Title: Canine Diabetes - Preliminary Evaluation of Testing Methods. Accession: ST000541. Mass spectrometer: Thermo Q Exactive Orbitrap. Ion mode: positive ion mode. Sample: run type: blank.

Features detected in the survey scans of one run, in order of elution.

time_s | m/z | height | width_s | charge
35 | 185.974 | 1.6e5 | 2 | -
35 | 171.043 | 1.5e5 | 2 | -
35 | 212.985 | 1.4e5 | 2 | -
35 | 154.009 | 1.3e5 | 1 | -
35 | 206.022 | 1.2e5 | 2 | -
35 | 107.523 | 1.1e5 | 1 | -
35 | 188.978 | 1.1e5 | 2 | -
35 | 165.163 | 1.0e5 | 4 | -
36 | 186.956 | 4.0e5 | 33 | -
36 | 189.979 | 3.3e5 | 2 | -
36 | 148.953 | 3.3e5 | 2 | -
36 | 164.024 | 2.9e5 | 2 | -
36 | 106.539 | 1.5e5 | 3 | -
36 | 120.044 | 1.4e5 | 2 | -
36 | 177.957 | 1.4e5 | 3 | -
36 | 98.014 | 1.3e5 | 2 | -
36 | 196.038 | 1.3e5 | 2 | -
36 | 156.966 | 1.1e5 | 3 | -
36 | 102.518 | 1.1e5 | 2 | -
36 | 121.539 | 8.7e4 | 1 | -
36 | 135.945 | 2.4e5 | 4 | -
36 | 123.964 | 1.8e5 | 2 | -
36 | 166.022 | 1.6e5 | 1 | -
36 | 191.977 | 1.3e5 | 2 | -
36 | 103.955 | 1.1e5 | 2 | -
36 | 129.073 | 8.5e4 | 3 | -
36 | 142.962 | 1.5e5 | 5 | -
36 | 187.999 | 1.1e5 | 3 | -
36 | 294.000 | 1.0e5 | 1 | -
37 | 136.076 | 7.9e4 | 2 | -
37 | 149.036 | 1.1e5 | 6 | -
37 | 158.154 | 9.7e4 | 2 | -
37 | 114.971 | 8.5e4 | 2 | -
37 | 107.950 | 8.3e4 | 2 | -
37 | 125.132 | 7.4e4 | 13 | -
37 | 157.993 | 1.2e5 | 2 | -
37 | 115.057 | 9.5e4 | 17 | -
37 | 133.097 | 9.2e4 | 2 | -
37 | 134.045 | 7.0e4 | 1 | -
38 | 201.992 | 1.5e5 | 2 | -
